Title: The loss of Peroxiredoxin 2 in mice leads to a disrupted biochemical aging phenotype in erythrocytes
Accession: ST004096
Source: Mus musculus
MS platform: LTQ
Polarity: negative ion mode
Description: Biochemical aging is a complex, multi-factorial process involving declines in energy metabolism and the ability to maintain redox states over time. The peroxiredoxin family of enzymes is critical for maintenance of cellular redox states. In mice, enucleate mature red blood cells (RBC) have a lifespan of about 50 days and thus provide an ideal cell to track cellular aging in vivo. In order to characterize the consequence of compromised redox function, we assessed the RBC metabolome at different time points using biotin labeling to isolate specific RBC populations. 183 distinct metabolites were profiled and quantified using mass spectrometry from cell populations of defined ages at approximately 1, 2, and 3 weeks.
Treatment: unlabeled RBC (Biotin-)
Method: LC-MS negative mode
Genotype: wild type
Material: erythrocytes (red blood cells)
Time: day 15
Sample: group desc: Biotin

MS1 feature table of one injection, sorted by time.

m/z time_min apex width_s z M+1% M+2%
535.7 6.23 3.2e3 11 - - -
891.1 6.23 2.8e3 4 - - -
415.4 6.23 9.1e3 7 - - -
780.5 6.23 7.9e3 2 - - -
420.9 6.23 6.6e3 6 - - -
735.0 6.23 5.8e3 7 - - -
386.7 6.23 4.2e3 2 - - -
887.3 6.23 3.9e3 5 - - -
850.1 6.23 3.8e3 7 - - -
748.7 6.23 3.3e3 4 - - -
696.9 6.23 3.2e3 4 - - -
840.4 6.23 3.2e3 4 - - -
390.6 6.23 3.1e3 4 - - -
368.5 6.24 6.3e3 2 - - -
402.0 6.24 5.5e3 13 - - -
352.4 6.24 5.2e3 7 - - -
238.3 6.24 3.7e3 10 - - -
388.5 6.24 3.2e3 4 - - -
864.7 6.24 2.6e3 5 - - -
464.3 6.25 1.1e4 3 - - -
392.6 6.25 8.7e3 2 - - -
872.4 6.25 7.2e3 6 - - -
882.3 6.25 6.2e3 2 - - -
505.6 6.25 6.0e3 5 - - -
749.2 6.25 4.6e3 6 - - -
889.0 6.25 4.2e3 4 - - -
733.7 6.25 4.1e3 3 - - -
395.8 6.25 3.9e3 3 - - -
324.4 6.25 3.2e3 13 - - -
571.5 6.25 2.9e3 4 - - -
627.4 6.25 2.0e3 2 - - -
745.6 6.25 1.3e3 3 - - -
870.2 6.25 1.4e4 9 - - -
398.8 6.25 1.2e4 5 - - -
506.4 6.25 1.2e4 5 - - -
820.2 6.25 1.1e4 8 1 84 -
194.2 6.25 5.8e3 12 - - -
842.7 6.25 5.2e3 2 - - -
809.3 6.25 4.9e3 5 - - -
710.5 6.25 4.5e3 3 - - -
358.5 6.25 4.1e3 4 - - -
413.5 6.25 4.0e3 5 - - -
240.0 6.25 3.7e3 6 - - -
666.8 6.25 3.6e3 5 - - -
881.4 6.25 3.6e3 3 - - -
429.0 6.25 3.1e3 3 - - -
796.4 6.25 3.0e3 2 - - -
247.1 6.25 2.9e3 12 - - -
384.9 6.25 2.8e3 4 - - -
911.2 6.25 2.3e3 5 - - -
892.1 6.25 2.2e3 3 - - -
413.0 6.26 7.2e3 4 - - -
644.6 6.26 5.8e3 2 - - -
555.6 6.26 5.5e3 3 - - -
416.2 6.26 5.5e3 2 - - -
443.1 6.26 4.8e3 5 - - -
422.2 6.26 4.3e3 3 - - -
442.3 6.26 4.3e3 3 - - -
394.6 6.26 4.1e3 3 - - -
553.6 6.26 3.7e3 2 - - -
534.5 6.26 3.7e3 7 - - -
234.2 6.26 3.3e3 12 - - -
520.7 6.26 3.0e3 3 - - -
424.8 6.26 2.8e3 6 - - -
905.8 6.26 2.7e3 2 - - -
594.0 6.26 2.5e3 3 - - -
478.3 6.26 2.3e3 6 - - -
433.4 6.26 2.3e3 2 - - -
911.7 6.26 2.2e3 4 - - -
698.7 6.26 1.6e3 4 - - -
356.8 6.27 8.5e3 10 1 36 -
300.5 6.27 8.2e3 4 - - -
441.2 6.27 7.7e3 6 - - -
819.6 6.27 6.6e3 6 - - -
554.6 6.27 5.1e3 2 - - -
375.2 6.27 4.2e3 3 - - -
391.1 6.27 4.0e3 4 - - -
588.6 6.27 4.0e3 3 - - -
774.5 6.27 3.9e3 3 - - -
584.1 6.27 3.0e3 2 - - -
589.5 6.27 2.9e3 3 - - -
393.6 6.27 2.7e3 3 - - -
692.0 6.27 2.6e3 1 - - -
495.3 6.27 2.4e3 3 - - -
288.2 6.27 2.3e3 5 - - -
678.5 6.27 1.8e3 3 - - -
808.3 6.27 7.6e3 7 - - -
804.6 6.27 7.0e3 2 - - -
401.5 6.27 3.6e3 4 - - -
390.3 6.27 1.8e3 3 - - -
425.3 6.28 7.3e3 3 1 41 -
302.5 6.28 5.0e3 3 - - -
456.3 6.28 4.7e3 4 - - -
236.3 6.28 3.5e3 4 - - -
541.9 6.28 3.0e3 4 - - -
953.9 6.28 2.5e3 3 - - -
738.3 6.28 2.4e3 2 - - -
742.6 6.28 2.3e3 3 - - -
463.5 6.28 2.2e3 3 - - -
296.5 6.29 5.1e3 5 - - -
310.5 6.29 3.1e3 11 - - -
386.1 6.29 2.4e3 2 - - -
344.2 6.30 4.0e3 5 - - -
306.2 6.30 1.7e3 8 - - -
325.3 6.30 3.9e3 10 - - -
476.8 6.30 3.4e3 3 - - -
498.8 6.30 2.5e3 5 - - -
430.3 6.30 2.5e3 3 - - -
322.5 6.30 2.1e3 5 - - -
323.6 6.30 2.0e3 4 - - -
849.2 6.30 1.8e3 5 - - -
400.4 6.31 1.3e4 10 - - -
251.1 6.31 1.2e4 3 - - -
440.6 6.31 6.3e3 2 - - -
387.0 6.31 4.1e3 9 - - -
460.5 6.31 3.2e3 6 - - -
406.8 6.31 3.2e3 5 - - -
628.5 6.31 2.7e3 3 - - -
436.8 6.31 2.7e3 2 - - -
376.8 6.31 2.7e3 3 - - -
375.7 6.31 2.4e3 4 - - -
586.2 6.31 1.8e3 2 - - -
523.2 6.31 1.5e3 2 - - -
259.3 6.32 5.0e3 3 - - -
462.7 6.32 3.3e3 8 - - -
434.2 6.32 2.8e3 4 - - -
671.1 6.32 2.6e3 3 - - -
348.2 6.32 2.5e3 3 - - -
501.8 6.32 2.0e3 3 - - -
276.1 6.32 1.9e3 5 - - -
487.0 6.32 1.8e3 3 - - -
605.0 6.32 1.8e3 3 - - -
350.9 6.32 1.7e3 2 - - -
510.7 6.32 1.4e3 2 - - -
398.8 6.32 8.7e3 4 - - -
312.4 6.32 6.3e3 8 - - -
378.7 6.32 5.3e3 5 - - -
442.7 6.32 4.0e3 6 - - -
354.3 6.32 2.7e3 10 - - -
432.5 6.32 2.2e3 3 - - -
457.8 6.32 2.1e3 3 - - -
484.6 6.32 1.9e3 5 - - -
292.2 6.32 1.6e3 5 - - -
569.4 6.32 1.6e3 3 - - -
546.8 6.32 1.5e3 3 - - -
374.1 6.33 4.9e3 4 - - -
272.7 6.33 4.2e3 3 - - -
237.2 6.33 4.0e3 10 - - -
260.1 6.33 3.9e3 8 - - -
451.5 6.33 3.4e3 7 - - -
427.6 6.33 2.7e3 10 - - -
336.0 6.33 2.5e3 5 - - -
458.9 6.33 2.3e3 3 - - -
502.6 6.33 2.3e3 4 - - -
533.5 6.33 2.2e3 4 - - -
411.5 6.33 2.2e3 3 - - -
471.6 6.33 2.0e3 4 - - -
499.8 6.33 1.8e3 5 - - -
456.8 6.33 1.6e3 3 - - -
582.5 6.33 1.4e3 3 - - -
524.7 6.34 2.8e3 4 - - -
437.7 6.34 2.7e3 7 - - -
650.6 6.34 2.2e3 5 - - -
369.8 6.34 2.0e3 4 - - -
555.1 6.34 1.5e3 4 - - -
887.7 6.34 1.4e3 5 - - -
250.8 6.34 1.1e4 5 - - -
228.2 6.34 1.1e4 13 - - -
328.7 6.34 1.0e4 8 - - -
440.4 6.34 7.2e3 3 - - -
296.3 6.34 4.7e3 5 - - -
273.2 6.34 4.0e3 3 - - -
427.2 6.34 3.4e3 3 - - -
720.3 6.34 3.3e3 2 - - -
428.9 6.34 3.2e3 4 - - -
413.4 6.34 3.1e3 5 - - -
359.3 6.34 2.8e3 2 - - -
450.2 6.34 2.4e3 3 - - -
478.8 6.34 2.3e3 3 - - -
341.0 6.34 2.0e3 3 - - -
577.7 6.34 1.7e3 5 - - -
522.0 6.34 1.6e3 2 - - -
400.8 6.35 1.4e4 4 - - -
344.8 6.35 4.4e3 3 - - -
266.4 6.35 4.4e3 7 - - -
625.3 6.35 2.7e3 3 - - -
432.1 6.35 2.6e3 2 - - -
649.9 6.35 2.4e3 2 - - -
476.5 6.35 2.0e3 6 - - -
617.4 6.35 1.8e3 2 - - -
535.3 6.35 1.8e3 3 - - -
252.5 6.36 1.4e4 12 - - -
373.1 6.36 6.1e3 8 - - -
380.3 6.36 4.9e3 6 - - -
268.6 6.36 4.8e3 5 - - -
416.9 6.36 4.4e3 6 - - -
362.5 6.36 3.7e3 3 - - -
351.3 6.36 3.3e3 4 - - -
342.6 6.36 3.1e3 8 - - -
390.7 6.36 3.0e3 5 - - -
